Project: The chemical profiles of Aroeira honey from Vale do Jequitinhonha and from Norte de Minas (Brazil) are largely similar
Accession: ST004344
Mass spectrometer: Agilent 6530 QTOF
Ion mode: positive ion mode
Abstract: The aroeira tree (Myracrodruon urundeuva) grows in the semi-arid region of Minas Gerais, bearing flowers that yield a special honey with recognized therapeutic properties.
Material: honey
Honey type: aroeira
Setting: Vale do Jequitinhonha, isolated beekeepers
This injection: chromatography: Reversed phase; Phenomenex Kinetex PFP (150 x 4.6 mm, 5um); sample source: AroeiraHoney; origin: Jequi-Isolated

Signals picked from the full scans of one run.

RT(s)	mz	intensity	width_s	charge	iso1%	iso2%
649	121.100	1.2e3	4	-	-	-
649	195.134	1.1e3	4	-	-	-
649	307.148	1.1e3	7	-	-	-
649	307.084	1.9e3	4	-	-	-
649	150.126	1.6e3	10	-	-	-
649	186.147	1.5e3	43	-	-	-
649	210.124	1.4e3	12	-	-	-
649	122.128	1.2e3	7	-	-	-
650	163.112	2.7e3	6	-	-	-
650	111.081	2.5e3	5	-	-	-
650	135.116	2.2e3	4	-	-	-
650	579.293	1.8e3	5	-	-	-
650	139.074	1.5e3	6	-	-	-
650	123.115	1.4e3	6	-	-	-
650	400.217	1.4e3	5	-	-	-
650	244.125	1.2e3	9	-	-	-
650	224.136	2.9e3	5	-	-	-
650	301.209	1.7e3	8	-	-	-
650	177.127	1.6e3	6	-	-	-
650	127.073	1.6e3	17	-	-	-
650	167.034	1.4e3	28	-	-	-
650	471.181	1.2e3	8	-	-	-
650	317.113	1.2e3	4	-	-	-
650	216.976	1.1e3	4	-	-	-
651	401.115	1.6e3	15	-	-	-
651	277.099	1.3e3	6	-	-	-
651	308.088	1.2e3	7	-	-	-
651	128.951	1.6e3	30	-	-	-
651	407.126	1.3e3	6	-	-	-
651	299.161	1.3e3	8	-	-	-
651	261.043	1.2e3	16	-	-	-
651	330.174	1.1e3	35	-	-	-
651	317.121	1.1e3	4	-	-	-
651	298.245	1.1e3	4	-	-	-
652	331.140	2.2e3	5	-	-	-
652	137.096	2.0e3	16	-	-	-
652	372.215	1.1e3	4	-	-	-
652	439.185	2.9e3	5	1	36	-
652	341.154	1.5e3	7	-	-	-
652	474.164	1.1e3	4	-	-	-
